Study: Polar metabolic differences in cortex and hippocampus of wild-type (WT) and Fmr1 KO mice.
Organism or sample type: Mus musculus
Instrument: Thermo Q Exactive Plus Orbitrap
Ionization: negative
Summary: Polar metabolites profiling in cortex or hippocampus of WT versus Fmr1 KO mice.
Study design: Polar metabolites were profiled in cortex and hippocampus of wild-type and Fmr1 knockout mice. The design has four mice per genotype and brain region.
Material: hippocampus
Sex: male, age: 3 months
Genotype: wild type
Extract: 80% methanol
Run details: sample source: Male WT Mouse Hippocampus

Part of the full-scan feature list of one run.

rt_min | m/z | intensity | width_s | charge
0.23 | 93.033 | 1.3e6 | 6 | 1
0.23 | 76.969 | 5.4e5 | 7 | -
0.25 | 107.035 | 1.0e6 | 7 | -
0.25 | 132.056 | 6.8e5 | 6 | -
0.28 | 83.024 | 6.0e5 | 12 | -
0.30 | 107.035 | 5.1e5 | 7 | -
0.40 | 89.023 | 8.0e5 | 41 | -
0.43 | 93.033 | 1.4e6 | 15 | -
0.43 | 76.969 | 5.1e5 | 18 | -
0.60 | 107.035 | 1.1e6 | 16 | -
0.60 | 166.053 | 8.7e5 | 47 | -
0.60 | 83.024 | 7.4e5 | 37 | -
0.74 | 132.056 | 6.8e5 | 16 | 1
0.74 | 109.039 | 6.2e5 | 10 | -
0.77 | 93.033 | 1.3e6 | 20 | -
0.84 | 107.035 | 9.2e5 | 10 | -
0.84 | 132.056 | 5.9e5 | 29 | -
0.94 | 76.969 | 5.2e5 | 86 | -
0.96 | 102.055 | 6.0e5 | 54 | -
1.06 | 89.023 | 7.6e5 | 7 | -
1.06 | 102.055 | 5.1e5 | 9 | -
1.08 | 93.033 | 1.4e6 | 15 | -
1.08 | 107.035 | 7.8e5 | 13 | -
1.20 | 166.053 | 9.3e5 | 29 | -
1.23 | 89.023 | 7.6e5 | 13 | -
1.40 | 778.516 | 1.0e6 | 16 | 1
1.40 | 832.515 | 7.8e5 | 11 | -
1.40 | 415.753 | 5.5e5 | 9 | 2
1.40 | 882.528 | 5.2e5 | 13 | -
1.42 | 834.531 | 1.9e7 | 13 | 1
1.42 | 473.283 | 1.5e7 | 9 | 1
1.42 | 806.547 | 6.2e6 | 14 | 1
1.42 | 857.520 | 4.7e6 | 14 | 1
1.42 | 822.542 | 3.7e6 | 17 | 1
1.42 | 883.535 | 3.5e6 | 13 | 1
1.42 | 888.625 | 1.7e6 | 26 | 1
1.42 | 92.727 | 9.3e5 | 10 | -
1.42 | 804.531 | 9.2e5 | 14 | 1
1.42 | 465.304 | 8.3e5 | 11 | 1
1.42 | 833.520 | 7.4e5 | 13 | -
1.42 | 747.519 | 6.5e5 | 11 | 1
1.45 | 885.551 | 1.5e7 | 16 | 1
1.45 | 416.761 | 8.2e6 | 11 | 2
1.45 | 788.546 | 3.5e6 | 21 | -
1.45 | 786.530 | 2.9e6 | 14 | 1
1.45 | 760.514 | 2.8e6 | 13 | 1
1.45 | 810.530 | 2.4e6 | 13 | 1
1.45 | 392.761 | 2.0e6 | 12 | 2
1.45 | 421.227 | 1.7e6 | 13 | -
1.45 | 404.761 | 1.3e6 | 11 | 2
1.45 | 838.562 | 1.0e6 | 14 | 1
1.45 | 107.035 | 8.7e5 | 6 | -
1.45 | 850.574 | 5.7e5 | 23 | 1
1.45 | 132.056 | 5.1e5 | 6 | -
1.45 | 379.753 | 1.7e6 | 13 | 2
1.47 | 418.777 | 6.1e5 | 10 | -
1.47 | 393.769 | 2.1e6 | 15 | 1
1.47 | 481.247 | 1.0e6 | 10 | -
1.50 | 339.200 | 8.4e6 | 20 | -
1.50 | 482.254 | 7.9e6 | 11 | 2
1.50 | 497.242 | 1.7e6 | 13 | 2
1.50 | 468.239 | 1.7e6 | 14 | 2
1.50 | 311.295 | 7.2e5 | 20 | 1
1.50 | 477.226 | 7.0e5 | 11 | 2
1.52 | 734.914 | 2.0e6 | 11 | 2
1.52 | 394.270 | 1.0e6 | 16 | 2
1.52 | 481.749 | 1.0e6 | 11 | -
1.52 | 374.245 | 7.7e6 | 11 | 1
1.54 | 325.184 | 1.6e7 | 20 | 1
1.54 | 771.932 | 7.7e6 | 14 | 2
1.54 | 938.485 | 3.2e6 | 11 | 2
1.54 | 340.203 | 1.8e6 | 20 | 1
1.54 | 770.924 | 1.8e6 | 10 | 2
1.54 | 789.549 | 1.6e6 | 21 | 1
1.54 | 293.179 | 1.6e6 | 19 | 1
1.54 | 513.236 | 5.6e5 | 10 | 2
1.54 | 307.195 | 5.1e5 | 14 | 1
1.54 | 283.264 | 6.3e7 | 23 | 1
1.54 | 311.169 | 1.8e7 | 20 | 1
1.54 | 321.211 | 5.5e5 | 18 | 1
1.56 | 102.054 | 9.6e5 | 10 | -
1.56 | 862.610 | 6.8e5 | 28 | -
1.57 | 255.244 | 6.4e5 | 20 | -
1.59 | 101.999 | 4.1e6 | 6 | -
1.59 | 878.604 | 1.4e6 | 35 | 1
1.59 | 285.271 | 1.3e6 | 24 | -
1.59 | 101.998 | 1.2e6 | 10 | -
1.59 | 890.639 | 8.9e5 | 34 | 1
1.59 | 906.636 | 6.5e5 | 34 | 1
1.61 | 107.035 | 5.8e5 | 10 | -
1.61 | 612.320 | 5.1e5 | 12 | -
1.62 | 303.233 | 2.9e6 | 17 | 1
1.63 | 917.480 | 1.1e8 | 14 | 2
1.63 | 916.473 | 1.0e7 | 13 | 2
1.63 | 297.153 | 7.9e6 | 17 | 1
1.63 | 101.944 | 5.8e6 | 14 | -
1.63 | 102.000 | 5.3e6 | 4 | -
1.63 | 265.148 | 4.6e6 | 15 | 1
1.63 | 102.055 | 2.8e6 | 4 | -
1.63 | 281.249 | 1.9e6 | 22 | -
1.63 | 101.942 | 1.6e6 | 14 | -
1.63 | 269.249 | 1.6e6 | 20 | -
1.63 | 903.464 | 1.3e6 | 16 | 2
1.63 | 337.133 | 1.0e6 | 13 | -
1.63 | 102.111 | 1.0e6 | 13 | -
1.63 | 930.487 | 8.5e5 | 13 | 2
1.64 | 255.233 | 1.2e8 | 20 | 1
1.64 | 299.259 | 6.9e5 | 18 | -
1.66 | 931.496 | 6.1e6 | 36 | 2
1.66 | 227.201 | 4.4e6 | 17 | 1
1.66 | 611.317 | 2.4e6 | 14 | 3
1.66 | 241.217 | 1.8e6 | 18 | 1
1.66 | 736.356 | 1.1e6 | 11 | 3
1.66 | 269.212 | 8.9e5 | 14 | 1
1.66 | 248.080 | 6.5e5 | 14 | 2
1.68 | 599.321 | 3.2e6 | 31 | 1
1.68 | 205.159 | 2.7e6 | 35 | -
1.68 | 209.085 | 1.3e6 | 11 | -
1.68 | 611.986 | 1.1e6 | 14 | -
1.68 | 524.299 | 9.2e5 | 27 | 1
1.68 | 904.467 | 8.5e5 | 11 | 1
1.69 | 597.305 | 5.7e5 | 24 | -
1.71 | 213.185 | 1.5e6 | 13 | 1
1.71 | 271.228 | 8.7e5 | 17 | 1
1.71 | 925.476 | 5.8e5 | 21 | 2
1.71 | 568.268 | 1.2e6 | 26 | -
1.73 | 199.170 | 2.7e7 | 13 | 1
1.73 | 206.162 | 5.1e5 | 27 | -
1.75 | 619.289 | 2.2e6 | 24 | 1
1.75 | 571.289 | 1.0e6 | 26 | 1
1.76 | 269.139 | 1.3e6 | 11 | 1
1.78 | 185.154 | 3.0e6 | 11 | 1
1.78 | 94.979 | 9.9e5 | 17 | -
1.80 | 171.138 | 4.6e6 | 11 | 1
1.80 | 211.133 | 1.4e6 | 16 | 1
1.80 | 556.326 | 7.1e5 | 20 | -
1.82 | 731.697 | 2.1e6 | 16 | 3
1.82 | 209.154 | 1.5e6 | 10 | -
1.82 | 80.300 | 6.4e5 | 10 | -
1.82 | 263.129 | 4.7e5 | 11 | 1
1.82 | 213.149 | 4.7e5 | 14 | -
1.85 | 157.122 | 9.0e7 | 10 | 1
1.85 | 722.353 | 1.2e7 | 16 | 3
1.85 | 106.040 | 4.5e6 | 9 | -
1.85 | 253.145 | 1.6e6 | 10 | 1
1.85 | 107.035 | 1.4e6 | 7 | -
1.85 | 83.024 | 1.1e6 | 9 | -
1.85 | 721.681 | 9.1e5 | 17 | 3
1.85 | 145.051 | 8.3e5 | 6 | -
1.85 | 132.056 | 8.0e5 | 9 | -
1.85 | 109.039 | 7.9e5 | 9 | -
1.85 | 91.029 | 6.2e5 | 7 | -
1.85 | 80.263 | 5.6e5 | 10 | -
1.85 | 249.113 | 5.0e6 | 9 | 1
1.89 | 406.147 | 6.8e5 | 10 | 1
1.89 | 177.091 | 4.7e5 | 13 | -
1.92 | 143.107 | 5.0e6 | 10 | -
1.92 | 201.113 | 7.8e5 | 10 | -
1.92 | 785.949 | 4.8e5 | 41 | 2
1.94 | 94.979 | 1.1e6 | 45 | -
1.97 | 163.075 | 6.7e6 | 10 | 1
1.97 | 933.505 | 6.9e5 | 36 | -
1.97 | 242.176 | 5.4e6 | 7 | 1
1.99 | 635.291 | 5.1e5 | 5 | 2
2.01 | 254.698 | 1.3e6 | 13 | -
2.01 | 635.542 | 5.8e5 | 6 | 2
2.01 | 344.035 | 4.8e5 | 10 | 2
2.02 | 631.797 | 9.6e5 | 6 | 2
2.04 | 707.678 | 1.1e7 | 6 | 3
2.04 | 624.789 | 4.1e6 | 5 | 2
2.04 | 129.091 | 2.4e6 | 9 | -
2.04 | 632.047 | 1.2e6 | 4 | -
2.04 | 833.387 | 9.8e5 | 6 | 3
2.04 | 717.021 | 9.2e5 | 7 | 3
2.04 | 625.039 | 5.2e6 | 5 | 2
2.04 | 699.006 | 1.4e6 | 4 | 3
2.04 | 614.033 | 1.2e6 | 4 | -
2.04 | 613.782 | 8.5e5 | 4 | -
2.06 | 708.349 | 1.1e8 | 6 | 3
2.06 | 717.693 | 1.5e7 | 7 | 3
2.06 | 614.537 | 1.3e7 | 4 | 2
2.06 | 614.286 | 1.0e7 | 5 | 2
2.06 | 78.744 | 6.3e6 | 6 | 1
2.06 | 78.707 | 6.0e6 | 6 | -
2.06 | 285.126 | 4.4e6 | 6 | 1
2.06 | 78.781 | 4.2e6 | 4 | -
2.06 | 819.385 | 3.6e6 | 6 | 3
2.06 | 78.818 | 2.0e6 | 6 | 1
2.06 | 78.743 | 1.7e6 | 7 | -
2.06 | 78.706 | 1.6e6 | 7 | -
2.06 | 225.149 | 1.3e6 | 5 | 2
2.06 | 603.531 | 1.3e6 | 5 | -
2.06 | 78.780 | 1.1e6 | 7 | -
2.06 | 603.281 | 1.1e6 | 4 | -
2.06 | 171.102 | 1.1e6 | 11 | -
2.06 | 214.144 | 1.0e6 | 6 | -
2.06 | 177.055 | 9.6e5 | 6 | -
2.06 | 713.681 | 9.3e5 | 7 | 3
2.06 | 708.619 | 8.5e5 | 6 | 3
2.06 | 239.147 | 8.2e5 | 5 | 2
2.06 | 814.725 | 8.0e5 | 6 | 3
2.06 | 218.141 | 7.8e5 | 7 | 2
2.06 | 79.782 | 7.3e5 | 7 | -
2.06 | 290.088 | 6.9e5 | 7 | 1
2.06 | 727.037 | 6.4e5 | 7 | 3
2.06 | 708.748 | 6.2e5 | 7 | 3
2.06 | 228.160 | 5.5e5 | 5 | -
2.06 | 708.633 | 5.2e5 | 6 | -
2.06 | 708.735 | 5.0e5 | 6 | 3
2.06 | 549.447 | 5.0e5 | 5 | -
2.07 | 604.035 | 1.7e7 | 6 | 2
2.07 | 603.784 | 1.5e7 | 5 | 2
2.07 | 611.042 | 2.1e6 | 6 | 2
2.07 | 621.545 | 2.0e6 | 6 | 2
2.07 | 621.294 | 1.8e6 | 5 | 2
2.07 | 610.791 | 1.8e6 | 6 | 2
2.07 | 451.307 | 1.2e6 | 6 | 1
2.07 | 549.647 | 9.2e5 | 5 | -
2.07 | 549.848 | 7.6e5 | 4 | -
2.07 | 465.286 | 7.3e5 | 6 | 1
2.07 | 581.184 | 7.2e5 | 7 | 1
2.07 | 241.084 | 5.7e5 | 4 | -
2.08 | 805.381 | 5.4e6 | 6 | 3
2.08 | 165.055 | 3.1e6 | 7 | -
2.08 | 115.075 | 2.2e6 | 7 | -
2.08 | 479.302 | 2.1e6 | 6 | 1
2.08 | 933.001 | 1.8e6 | 36 | -
2.08 | 207.011 | 7.5e5 | 14 | -
2.08 | 185.027 | 5.5e5 | 14 | -
2.08 | 437.291 | 5.2e5 | 7 | 1
2.23 | 166.053 | 6.5e5 | 13 | -
2.33 | 213.963 | 6.7e5 | 17 | -
2.33 | 166.053 | 6.6e5 | 19 | -
2.45 | 132.056 | 6.6e5 | 15 | 1
2.57 | 106.040 | 3.4e6 | 22 | -
2.57 | 145.051 | 5.9e5 | 22 | 1
2.76 | 94.979 | 1.0e6 | 48 | -
2.81 | 106.040 | 3.9e6 | 16 | 1
2.81 | 107.035 | 1.5e6 | 16 | 1
2.81 | 132.056 | 8.6e5 | 14 | 1
2.81 | 83.024 | 7.6e5 | 10 | -
2.81 | 109.039 | 7.3e5 | 14 | -
2.81 | 145.051 | 6.1e5 | 16 | 1
2.93 | 125.034 | 5.5e5 | 9 | -
2.96 | 614.537 | 4.7e5 | 16 | 2
3.00 | 166.053 | 6.9e5 | 14 | -
3.02 | 121.040 | 5.1e6 | 22 | -
3.05 | 125.034 | 6.0e5 | 10 | -
3.07 | 132.056 | 7.0e5 | 14 | -
3.07 | 109.039 | 5.7e5 | 20 | -
3.10 | 121.028 | 1.6e6 | 32 | 1
3.22 | 102.055 | 4.9e5 | 100 | 1
3.24 | 166.053 | 6.8e5 | 23 | -
3.38 | 107.035 | 1.1e6 | 6 | -
3.38 | 132.056 | 6.9e5 | 6 | -
3.60 | 111.019 | 5.7e5 | 14 | -
3.67 | 166.053 | 6.9e5 | 13 | -
3.72 | 107.035 | 8.0e5 | 9 | 1
3.77 | 166.053 | 7.0e5 | 27 | -
3.79 | 121.039 | 5.9e5 | 7 | -
3.79 | 107.035 | 5.8e5 | 4 | -
3.82 | 133.991 | 2.6e6 | 22 | 1
3.87 | 132.056 | 7.8e5 | 12 | -
3.89 | 106.040 | 3.3e6 | 12 | -
3.89 | 107.035 | 1.4e6 | 14 | -
3.89 | 109.039 | 6.7e5 | 12 | -
3.89 | 83.024 | 6.2e5 | 12 | -
3.89 | 145.051 | 5.5e5 | 12 | -
3.96 | 111.019 | 9.0e5 | 30 | 1
3.96 | 102.055 | 5.5e5 | 9 | -
3.96 | 604.035 | 5.1e5 | 37 | -
3.99 | 121.040 | 7.0e5 | 19 | -
4.11 | 135.043 | 5.5e5 | 16 | 1
4.13 | 134.046 | 2.8e7 | 27 | 1
4.13 | 533.187 | 8.7e5 | 20 | 1
4.13 | 266.090 | 5.2e5 | 23 | -
4.13 | 541.172 | 1.9e6 | 18 | 1
4.18 | 121.040 | 4.9e5 | 12 | -
4.20 | 94.979 | 1.0e6 | 52 | -
4.27 | 106.040 | 2.4e6 | 10 | -
4.27 | 83.024 | 5.5e5 | 9 | -
4.27 | 132.056 | 5.3e5 | 9 | 1
4.30 | 94.979 | 1.0e6 | 6 | -
4.32 | 166.053 | 7.4e5 | 9 | -
4.39 | 87.007 | 7.4e5 | 17 | 1
4.42 | 102.055 | 5.6e5 | 30 | -
4.44 | 218.103 | 7.9e6 | 45 | 1
4.47 | 94.979 | 9.9e5 | 9 | -
4.61 | 110.975 | 2.3e6 | 19 | -
4.68 | 112.050 | 5.7e5 | 17 | 1
4.71 | 102.055 | 5.1e5 | 23 | -
4.75 | 94.979 | 1.1e6 | 26 | -
4.85 | 166.017 | 1.0e7 | 23 | 1
4.85 | 164.071 | 4.2e6 | 20 | 1
4.85 | 495.118 | 6.3e5 | 20 | 1
4.87 | 89.023 | 2.4e6 | 17 | -
4.87 | 410.088 | 5.2e5 | 19 | 1
4.92 | 111.019 | 8.0e6 | 26 | 1
4.92 | 106.040 | 1.6e6 | 26 | 1
4.92 | 107.035 | 5.7e5 | 16 | -
4.93 | 243.062 | 1.7e6 | 23 | 1
4.95 | 181.050 | 3.1e6 | 23 | 1
4.95 | 487.132 | 4.9e5 | 19 | 1
4.95 | 425.120 | 4.7e5 | 18 | 1
5.04 | 178.017 | 1.2e7 | 23 | 1
5.04 | 102.055 | 6.8e5 | 7 | 1
5.07 | 166.053 | 8.2e5 | 62 | -
5.07 | 341.080 | 1.1e6 | 16 | 1
5.09 | 93.033 | 1.6e6 | 388 | -
5.09 | 94.979 | 1.2e6 | 16 | -
5.09 | 180.013 | 5.5e5 | 24 | -
5.11 | 89.023 | 7.6e7 | 11 | -
5.21 | 157.012 | 5.1e5 | 24 | -
5.26 | 135.030 | 8.8e6 | 20 | 1
5.26 | 189.057 | 2.4e6 | 19 | 1
5.26 | 188.060 | 6.2e5 | 19 | 1
5.26 | 160.061 | 5.6e5 | 30 | 1
5.33 | 89.023 | 1.4e8 | 10 | 1
5.35 | 107.035 | 8.3e5 | 6 | -
5.35 | 109.039 | 5.5e5 | 6 | -
5.35 | 132.056 | 4.8e5 | 6 | -
5.38 | 187.041 | 5.9e7 | 18 | 1
5.38 | 186.045 | 1.5e7 | 18 | 1
5.38 | 221.012 | 3.4e6 | 3 | 1
5.38 | 115.020 | 4.7e5 | 20 | -
5.40 | 130.086 | 4.3e6 | 33 | -
5.40 | 91.027 | 1.2e6 | 23 | -
5.40 | 128.034 | 9.5e5 | 7 | -
5.40 | 270.975 | 8.7e5 | 22 | -
5.42 | 89.023 | 1.7e8 | 7 | -
5.42 | 187.048 | 7.8e5 | 21 | -
5.42 | 87.007 | 7.4e5 | 21 | -
5.45 | 91.028 | 1.1e6 | 6 | -
5.47 | 128.034 | 2.0e6 | 4 | -
5.47 | 109.039 | 5.0e5 | 6 | -
5.49 | 89.023 | 1.7e8 | 10 | -
5.49 | 76.969 | 5.5e5 | 18 | -
5.52 | 94.979 | 1.3e6 | 6 | -
5.54 | 102.055 | 6.7e5 | 30 | -
5.56 | 76.969 | 5.1e5 | 4 | -
5.61 | 152.001 | 5.3e5 | 19 | -
5.68 | 148.043 | 6.3e5 | 6 | -
5.68 | 102.055 | 5.9e5 | 9 | -
5.73 | 217.082 | 1.3e6 | 27 | 1
5.73 | 169.017 | 5.5e5 | 20 | -
5.76 | 267.074 | 2.6e7 | 23 | 1
5.76 | 535.155 | 1.1e6 | 17 | 1
5.78 | 135.030 | 7.4e6 | 23 | 1
5.80 | 128.034 | 3.1e6 | 29 | 1
5.80 | 330.069 | 1.0e6 | 18 | 1
5.80 | 76.969 | 5.2e5 | 14 | -
5.83 | 90.026 | 6.5e5 | 4 | -
5.85 | 148.043 | 1.5e6 | 17 | 1
5.87 | 89.023 | 2.2e7 | 11 | 1
5.87 | 102.055 | 6.9e5 | 9 | -
5.92 | 94.979 | 1.7e6 | 24 | -
5.92 | 146.045 | 6.8e5 | 9 | -
5.92 | 166.053 | 6.4e5 | 13 | -
5.95 | 203.082 | 2.9e6 | 19 | 1
5.95 | 254.015 | 8.7e5 | 15 | -
5.99 | 187.072 | 3.0e6 | 27 | 1
6.02 | 90.026 | 5.2e5 | 7 | -
6.04 | 106.040 | 6.2e5 | 12 | 1
6.09 | 199.072 | 6.2e5 | 24 | 1
6.11 | 89.023 | 1.3e7 | 9 | -
6.14 | 146.045 | 2.1e6 | 22 | 1
6.14 | 129.018 | 8.8e5 | 19 | -
6.16 | 166.053 | 7.2e5 | 10 | -
6.16 | 107.035 | 5.3e5 | 13 | -
6.21 | 109.039 | 5.0e5 | 17 | -
6.24 | 124.990 | 2.1e7 | 10 | -
6.24 | 242.078 | 2.2e6 | 19 | 1
6.26 | 189.040 | 1.5e6 | 23 | 1
6.28 | 185.021 | 3.5e6 | 27 | 1
6.28 | 166.053 | 7.1e5 | 12 | -
6.31 | 124.990 | 2.3e7 | 13 | 1
6.31 | 89.023 | 1.4e7 | 9 | 1
6.31 | 94.979 | 3.2e6 | 32 | -
6.31 | 157.122 | 1.7e6 | 115 | -
6.31 | 130.086 | 7.5e5 | 53 | -
6.33 | 79.956 | 5.2e5 | 22 | -
6.48 | 243.062 | 1.0e6 | 19 | 1
6.52 | 89.023 | 1.0e7 | 7 | -
6.60 | 116.070 | 2.1e6 | 20 | 1
6.60 | 106.040 | 8.6e5 | 6 | -
6.60 | 166.053 | 6.5e5 | 6 | -
6.65 | 173.056 | 5.8e5 | 19 | 1
6.67 | 89.023 | 9.0e6 | 9 | -
6.67 | 151.025 | 6.1e6 | 20 | 1
6.67 | 94.979 | 2.3e6 | 7 | -
6.72 | 152.995 | 7.3e5 | 19 | 1
6.81 | 282.084 | 1.9e6 | 19 | 1
6.84 | 89.023 | 9.2e6 | 10 | -
6.86 | 114.055 | 1.6e6 | 19 | 1
6.89 | 94.979 | 2.4e6 | 33 | -
7.01 | 180.066 | 6.4e6 | 17 | 1
7.03 | 89.023 | 8.9e6 | 6 | -
7.03 | 106.040 | 1.9e6 | 6 | 1
7.03 | 142.998 | 9.2e5 | 23 | -
7.03 | 107.035 | 6.2e5 | 6 | -
